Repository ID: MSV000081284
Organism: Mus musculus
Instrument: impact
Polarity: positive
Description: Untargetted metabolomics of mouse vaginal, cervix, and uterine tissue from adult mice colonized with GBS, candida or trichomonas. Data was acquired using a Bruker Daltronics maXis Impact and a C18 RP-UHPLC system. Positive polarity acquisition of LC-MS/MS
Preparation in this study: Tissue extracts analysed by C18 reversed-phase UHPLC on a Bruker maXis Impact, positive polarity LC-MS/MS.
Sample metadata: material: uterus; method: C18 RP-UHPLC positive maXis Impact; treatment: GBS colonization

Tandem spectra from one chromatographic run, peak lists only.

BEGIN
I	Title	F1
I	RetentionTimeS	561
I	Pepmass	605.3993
605.395 / 100,
184.072 / 49,
104.105 / 9,
602.462 / 8,
425.392 / 4,
603.384 / 3,
590.446 / 3,
603.416 / 3,
603.474 / 3
END

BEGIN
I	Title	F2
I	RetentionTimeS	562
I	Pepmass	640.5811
283.261 / 100,
640.579 / 33,
255.229 / 32,
311.292 / 31,
284.264 / 22,
312.296 / 8,
256.234 / 7
END

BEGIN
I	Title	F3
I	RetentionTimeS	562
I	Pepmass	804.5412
184.072 / 100,
804.543 / 76,
621.479 / 67,
146.981 / 59,
745.470 / 52,
622.484 / 32,
746.473 / 24,
599.497 / 16,
86.096 / 9,
747.477 / 8,
600.498 / 7,
313.271 / 7,
782.562 / 7,
623.483 / 6,
749.499 / 6,
625.509 / 6,
801.542 / 5,
185.074 / 4,
802.028 / 4,
489.230 / 3
END

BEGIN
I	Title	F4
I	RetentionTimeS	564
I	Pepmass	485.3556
485.353 / 100,
367.349 / 6,
482.537 / 4
END

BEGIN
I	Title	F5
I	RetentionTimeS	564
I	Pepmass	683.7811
683.779 / 100,
311.293 / 45,
297.277 / 30,
283.259 / 16,
298.279 / 10,
312.293 / 9,
284.260 / 4,
680.752 / 4,
117.093 / 4,
680.457 / 3
END

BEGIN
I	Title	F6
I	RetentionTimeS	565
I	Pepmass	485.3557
485.355 / 100,
367.354 / 11,
483.521 / 5
END

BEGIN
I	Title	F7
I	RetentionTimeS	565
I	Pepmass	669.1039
669.103 / 100,
283.261 / 38,
311.291 / 29,
284.266 / 10,
309.277 / 8,
312.294 / 7,
666.599 / 7,
667.597 / 6,
226.950 / 4
END

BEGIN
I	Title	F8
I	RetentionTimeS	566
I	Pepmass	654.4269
654.427 / 100,
311.290 / 6,
651.411 / 6,
283.258 / 5,
297.278 / 4,
269.247 / 4,
652.569 / 4,
652.075 / 3
END

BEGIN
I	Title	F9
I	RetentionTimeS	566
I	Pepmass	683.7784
683.779 / 100,
311.291 / 54,
297.275 / 31,
312.296 / 15,
283.259 / 14,
298.282 / 5,
389.242 / 5,
284.269 / 4
END

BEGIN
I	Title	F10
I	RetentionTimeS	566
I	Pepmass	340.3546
340.354 / 100,
88.075 / 11,
338.337 / 4
END

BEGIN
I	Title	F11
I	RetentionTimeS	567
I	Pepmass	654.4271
654.429 / 100,
283.262 / 6,
651.748 / 4,
652.587 / 3,
652.393 / 3
END

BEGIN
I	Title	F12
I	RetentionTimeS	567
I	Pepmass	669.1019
669.103 / 100,
283.261 / 49,
311.293 / 28,
309.276 / 11,
284.268 / 10,
312.294 / 8,
667.594 / 5,
666.592 / 5,
184.075 / 3
END

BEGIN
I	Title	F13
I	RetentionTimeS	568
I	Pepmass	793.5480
184.071 / 100,
146.981 / 56,
782.557 / 28,
605.542 / 21,
599.490 / 16,
783.561 / 14,
723.486 / 12,
621.479 / 12,
606.548 / 11,
745.468 / 11,
651.530 / 11,
653.537 / 10,
649.508 / 10,
758.012 / 10,
611.458 / 9,
724.490 / 9,
655.556 / 8,
756.536 / 8,
757.510 / 7,
622.481 / 7,
86.095 / 7,
735.455 / 6
END

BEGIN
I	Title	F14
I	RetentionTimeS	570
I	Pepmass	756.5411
184.072 / 100,
146.980 / 20,
756.541 / 11,
697.471 / 7,
754.525 / 6,
573.479 / 6,
551.495 / 4,
698.473 / 4,
571.462 / 3,
185.074 / 3,
695.453 / 3
END

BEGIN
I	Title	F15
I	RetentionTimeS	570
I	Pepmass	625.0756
622.020 / 100,
623.023 / 17,
539.997 / 11,
625.075 / 8,
477.983 / 5,
558.008 / 3
END

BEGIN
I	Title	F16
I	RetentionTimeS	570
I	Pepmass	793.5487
184.072 / 100,
146.980 / 69,
782.554 / 40,
605.543 / 31,
599.492 / 21,
723.482 / 21,
783.566 / 19,
606.543 / 15,
756.534 / 15,
185.073 / 14,
649.512 / 12,
655.558 / 11,
625.506 / 10,
621.475 / 10,
600.496 / 9,
164.006 / 9,
757.539 / 9,
164.990 / 9,
653.545 / 9,
651.531 / 8,
723.541 / 8,
697.462 / 8
END

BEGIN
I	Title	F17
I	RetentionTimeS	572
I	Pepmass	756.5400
184.072 / 100,
146.981 / 20,
756.541 / 11,
573.479 / 7,
697.467 / 7,
551.497 / 5,
754.523 / 5,
695.452 / 4,
185.076 / 4,
698.471 / 3,
571.462 / 3
END

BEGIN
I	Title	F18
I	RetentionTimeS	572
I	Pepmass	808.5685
184.072 / 100,
146.981 / 15,
808.562 / 14,
805.543 / 6,
185.074 / 5,
622.480 / 5,
625.506 / 4,
749.501 / 4,
782.557 / 3,
746.469 / 3,
86.096 / 3,
621.474 / 3
END

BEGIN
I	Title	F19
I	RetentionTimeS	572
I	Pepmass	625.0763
622.020 / 100,
623.023 / 19,
625.075 / 11,
539.997 / 11,
477.982 / 5,
558.008 / 4
END

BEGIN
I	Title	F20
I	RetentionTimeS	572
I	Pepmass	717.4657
717.467 / 100,
184.073 / 66,
311.292 / 10,
715.448 / 8,
283.259 / 8,
420.862 / 6,
679.458 / 5,
226.948 / 4
END

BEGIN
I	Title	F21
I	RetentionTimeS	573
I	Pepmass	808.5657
184.071 / 100,
146.980 / 17,
808.557 / 16,
185.075 / 6,
622.480 / 5,
805.541 / 5,
749.500 / 5,
625.509 / 5,
746.472 / 4,
782.557 / 3,
86.096 / 3,
621.475 / 3
END

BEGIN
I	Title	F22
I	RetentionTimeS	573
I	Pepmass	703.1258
184.071 / 100,
703.122 / 37,
185.075 / 6,
226.950 / 5,
124.999 / 3
END

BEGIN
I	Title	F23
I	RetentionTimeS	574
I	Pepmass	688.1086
688.114 / 100,
685.432 / 9,
686.445 / 6,
685.760 / 6,
184.068 / 5,
685.939 / 4,
297.275 / 4
END

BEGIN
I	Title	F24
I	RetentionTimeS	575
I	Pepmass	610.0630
610.064 / 100,
184.071 / 38,
608.457 / 21,
104.107 / 13,
283.264 / 11,
255.229 / 9,
590.454 / 4,
185.075 / 3,
607.385 / 3
END

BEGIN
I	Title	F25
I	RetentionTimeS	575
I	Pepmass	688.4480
688.447 / 100,
685.429 / 9,
686.427 / 6,
685.950 / 4,
184.068 / 4,
685.751 / 3
END

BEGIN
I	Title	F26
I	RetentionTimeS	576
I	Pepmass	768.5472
184.071 / 100,
627.523 / 70,
766.160 / 56,
766.503 / 55,
146.980 / 55,
766.831 / 44,
628.530 / 30,
756.546 / 28,
341.299 / 21,
599.491 / 19,
697.468 / 16,
757.547 / 14,
723.484 / 11,
226.946 / 11,
754.519 / 11,
577.506 / 11,
86.092 / 10,
709.507 / 10,
724.487 / 9,
203.180 / 9,
573.477 / 8,
164.990 / 7
END

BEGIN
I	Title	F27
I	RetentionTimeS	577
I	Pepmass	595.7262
595.722 / 100,
595.392 / 68,
596.059 / 57,
595.082 / 4
END

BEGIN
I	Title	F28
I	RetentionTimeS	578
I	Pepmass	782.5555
146.980 / 100,
184.071 / 93,
782.556 / 81,
723.481 / 46,
599.492 / 42,
780.538 / 29,
577.510 / 27,
721.467 / 18,
724.486 / 18,
600.497 / 18,
597.476 / 17,
578.511 / 11,
86.095 / 10,
575.492 / 10,
164.991 / 9,
598.483 / 7,
722.472 / 7,
780.836 / 6,
185.075 / 6,
725.489 / 5,
576.496 / 4,
239.234 / 4
END

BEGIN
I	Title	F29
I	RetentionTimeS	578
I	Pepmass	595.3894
595.389 / 100,
592.395 / 4,
142.936 / 3
END

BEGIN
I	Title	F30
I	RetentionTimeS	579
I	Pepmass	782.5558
146.980 / 100,
184.071 / 78,
782.555 / 74,
723.482 / 42,
599.492 / 36,
780.538 / 29,
577.510 / 22,
724.484 / 19,
597.476 / 19,
721.466 / 18,
600.496 / 16,
86.096 / 11,
575.495 / 11,
578.512 / 10,
598.483 / 7,
722.471 / 7,
164.991 / 7,
185.073 / 5,
576.498 / 5,
725.487 / 4,
601.499 / 4,
467.246 / 4
END

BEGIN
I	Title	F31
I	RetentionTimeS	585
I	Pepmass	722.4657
722.465 / 100,
184.070 / 50,
540.461 / 9,
226.949 / 8,
719.451 / 8,
664.447 / 6,
578.515 / 5
END

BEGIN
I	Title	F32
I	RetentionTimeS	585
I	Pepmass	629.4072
629.410 / 100,
283.257 / 19,
626.555 / 14,
627.906 / 11,
571.357 / 10,
269.241 / 9,
370.326 / 8,
255.230 / 8,
627.570 / 8,
104.106 / 7,
311.290 / 6,
158.962 / 6
END

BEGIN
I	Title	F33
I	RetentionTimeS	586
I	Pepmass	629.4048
629.407 / 100,
283.257 / 13,
626.561 / 10,
255.230 / 9,
571.368 / 8,
627.560 / 7,
370.329 / 6,
311.286 / 5,
104.105 / 4,
398.354 / 4,
497.310 / 4,
572.371 / 4,
627.432 / 3,
627.884 / 3,
226.946 / 3,
447.289 / 3
END

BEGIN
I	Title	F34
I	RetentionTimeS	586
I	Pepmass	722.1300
722.130 / 100,
184.070 / 68,
664.460 / 17,
578.512 / 10,
577.501 / 9,
185.069 / 9,
540.455 / 7,
385.254 / 6
END

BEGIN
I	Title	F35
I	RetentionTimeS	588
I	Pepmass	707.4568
707.456 / 100,
184.071 / 32,
704.443 / 12,
705.565 / 11,
705.431 / 10,
705.921 / 7,
311.291 / 6,
704.928 / 5,
120.966 / 5,
547.451 / 4,
458.827 / 4,
705.100 / 4
END

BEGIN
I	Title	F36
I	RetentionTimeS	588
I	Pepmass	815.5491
815.543 / 100,
184.070 / 45,
812.512 / 10,
813.519 / 8,
146.979 / 7,
185.075 / 6,
207.992 / 5,
782.549 / 5,
673.500 / 4,
628.526 / 4,
812.442 / 4,
627.529 / 3,
812.575 / 3,
186.078 / 3,
605.543 / 2,
759.527 / 2,
599.489 / 2,
629.539 / 2,
86.094 / 2,
806.555 / 2,
811.586 / 2,
780.545 / 2
END

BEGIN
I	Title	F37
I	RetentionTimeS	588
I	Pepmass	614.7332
614.732 / 100,
255.229 / 20,
283.258 / 20,
612.540 / 12,
611.912 / 7,
284.263 / 6,
611.410 / 6
END

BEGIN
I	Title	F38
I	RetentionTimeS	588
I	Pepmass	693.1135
693.118 / 100,
311.287 / 55,
184.069 / 39,
690.097 / 14,
691.444 / 13,
690.435 / 10,
226.947 / 9,
690.727 / 9,
312.288 / 7,
323.142 / 6,
690.947 / 6,
158.962 / 5
END

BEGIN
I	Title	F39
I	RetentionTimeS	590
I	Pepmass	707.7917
707.789 / 100,
184.070 / 19,
705.562 / 16,
704.436 / 7,
705.470 / 6,
705.429 / 6,
704.929 / 6,
164.008 / 5,
311.289 / 4
END

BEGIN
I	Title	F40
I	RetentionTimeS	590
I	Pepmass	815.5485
815.544 / 100,
184.070 / 30,
812.503 / 7,
146.978 / 5,
185.074 / 4,
813.514 / 4,
673.500 / 4,
782.561 / 3,
629.523 / 3,
812.590 / 2,
628.519 / 2,
783.557 / 2,
813.476 / 2,
721.465 / 2,
811.591 / 2,
117.090 / 2,
761.464 / 2,
780.533 / 2,
207.991 / 2,
627.518 / 2
END

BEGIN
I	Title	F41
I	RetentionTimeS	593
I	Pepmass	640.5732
283.259 / 100,
640.574 / 34,
255.228 / 33,
311.289 / 31,
284.262 / 19,
312.292 / 8,
256.229 / 5
END

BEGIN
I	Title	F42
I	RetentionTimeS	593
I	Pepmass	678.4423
678.440 / 100,
297.277 / 12,
675.411 / 12,
311.289 / 11,
676.417 / 8,
283.259 / 6,
675.671 / 5,
184.073 / 5,
676.163 / 3
END

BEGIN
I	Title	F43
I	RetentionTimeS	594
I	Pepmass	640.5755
283.258 / 100,
311.289 / 32,
255.227 / 32,
640.574 / 31,
284.262 / 22,
312.293 / 7,
256.231 / 5
END

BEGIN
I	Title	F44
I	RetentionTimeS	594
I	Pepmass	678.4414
678.439 / 100,
675.413 / 35,
676.409 / 19,
311.289 / 14,
297.275 / 10,
675.502 / 7,
283.260 / 5,
676.932 / 4
END

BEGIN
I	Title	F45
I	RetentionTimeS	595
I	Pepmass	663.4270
663.430 / 100,
283.262 / 21,
309.274 / 14,
660.409 / 13,
661.401 / 9,
311.291 / 6,
226.947 / 5,
642.912 / 4,
660.902 / 4
END

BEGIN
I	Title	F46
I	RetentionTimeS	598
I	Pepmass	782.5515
184.071 / 100,
146.979 / 82,
782.551 / 52,
780.535 / 44,
723.476 / 32,
597.475 / 29,
721.464 / 28,
599.488 / 23,
577.507 / 16,
598.478 / 15,
724.480 / 13,
722.467 / 12,
575.495 / 12,
600.493 / 12,
86.096 / 8,
576.496 / 7,
578.513 / 6,
780.163 / 5,
164.988 / 5,
185.074 / 4,
239.234 / 3,
645.474 / 3
END

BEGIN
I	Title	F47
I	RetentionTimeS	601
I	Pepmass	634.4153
634.415 / 100,
226.948 / 68,
158.960 / 26,
631.644 / 12,
631.400 / 10,
90.973 / 8,
283.256 / 8,
631.472 / 8,
631.907 / 7,
255.226 / 6,
362.920 / 5,
632.476 / 5,
227.950 / 4
END

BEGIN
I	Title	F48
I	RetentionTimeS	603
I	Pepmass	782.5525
184.071 / 100,
146.979 / 71,
782.549 / 52,
780.536 / 41,
723.478 / 30,
597.472 / 24,
599.488 / 24,
721.463 / 24,
577.503 / 16,
724.484 / 15,
598.477 / 13,
575.493 / 11,
600.495 / 10,
722.463 / 9,
578.509 / 8,
164.989 / 8,
86.096 / 6,
576.492 / 5,
725.484 / 5,
601.500 / 4,
185.073 / 4
END

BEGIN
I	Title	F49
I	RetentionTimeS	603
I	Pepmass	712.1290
712.131 / 100,
573.476 / 50,
574.480 / 26,
226.950 / 12,
311.286 / 11,
709.442 / 8,
528.470 / 8,
466.863 / 7
END

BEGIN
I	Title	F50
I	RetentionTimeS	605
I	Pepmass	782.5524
184.070 / 100,
146.979 / 74,
780.535 / 50,
782.551 / 47,
723.477 / 35,
721.463 / 33,
597.472 / 27,
599.489 / 22,
575.490 / 17,
577.510 / 15,
724.480 / 13,
722.469 / 12,
600.491 / 11,
598.474 / 10,
578.515 / 8,
164.990 / 7,
576.496 / 6,
86.095 / 5,
601.489 / 3
END

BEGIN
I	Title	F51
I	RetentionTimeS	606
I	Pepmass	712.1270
712.127 / 100,
573.474 / 29,
311.290 / 15,
311.256 / 7,
678.931 / 7
END

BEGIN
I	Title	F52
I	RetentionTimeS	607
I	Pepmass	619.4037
619.407 / 100,
539.994 / 89,
477.979 / 37,
558.005 / 34,
455.981 / 25,
475.984 / 25,
393.963 / 17,
617.432 / 12,
331.945 / 12,
541.002 / 12,
415.961 / 10,
413.965 / 10,
289.937 / 5,
391.967 / 5,
352.942 / 5,
495.995 / 5,
204.970 / 5,
616.633 / 5,
333.945 / 4,
248.976 / 4,
493.990 / 4,
414.963 / 4
END

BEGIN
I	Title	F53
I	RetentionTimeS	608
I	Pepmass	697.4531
697.456 / 100,
311.289 / 73,
620.512 / 23,
312.290 / 16,
226.949 / 10,
621.513 / 10,
184.069 / 9
END

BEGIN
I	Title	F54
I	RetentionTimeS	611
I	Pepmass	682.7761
682.780 / 100,
311.288 / 29,
297.274 / 17,
679.437 / 13,
312.292 / 7,
495.257 / 7,
283.257 / 7,
680.450 / 7,
608.383 / 6,
226.944 / 5,
607.379 / 4,
663.442 / 4
END

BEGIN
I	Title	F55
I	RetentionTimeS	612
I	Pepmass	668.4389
668.439 / 100,
283.259 / 48,
226.948 / 25,
309.273 / 23,
311.290 / 18,
666.590 / 16,
158.961 / 10,
666.450 / 7,
90.974 / 7,
312.292 / 6,
284.263 / 6,
129.987 / 5
END

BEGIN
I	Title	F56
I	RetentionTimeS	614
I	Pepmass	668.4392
668.438 / 100,
283.259 / 38,
226.948 / 25,
311.292 / 18,
309.274 / 16,
158.961 / 9,
666.588 / 9,
284.261 / 5,
310.280 / 4
END

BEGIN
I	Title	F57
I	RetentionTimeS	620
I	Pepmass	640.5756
283.259 / 100,
255.228 / 34,
311.289 / 31,
640.575 / 30,
284.262 / 19,
638.754 / 16,
312.293 / 9,
256.231 / 6
END

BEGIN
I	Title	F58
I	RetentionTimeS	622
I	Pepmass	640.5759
283.258 / 100,
640.576 / 33,
311.290 / 32,
255.228 / 31,
284.263 / 18,
638.750 / 12,
312.293 / 8,
256.231 / 8
END

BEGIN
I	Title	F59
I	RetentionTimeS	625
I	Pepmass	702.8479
226.948 / 100,
699.403 / 35,
158.963 / 22,
700.400 / 21,
184.072 / 17,
90.975 / 9,
700.466 / 9,
699.477 / 8,
362.922 / 7,
430.908 / 6,
699.965 / 6,
227.955 / 4
END

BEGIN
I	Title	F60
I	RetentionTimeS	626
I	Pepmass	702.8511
226.948 / 100,
158.962 / 23,
699.404 / 14,
362.919 / 11,
700.413 / 10,
184.071 / 9,
699.485 / 7,
294.939 / 4,
90.972 / 4,
227.951 / 4,
701.161 / 3
END
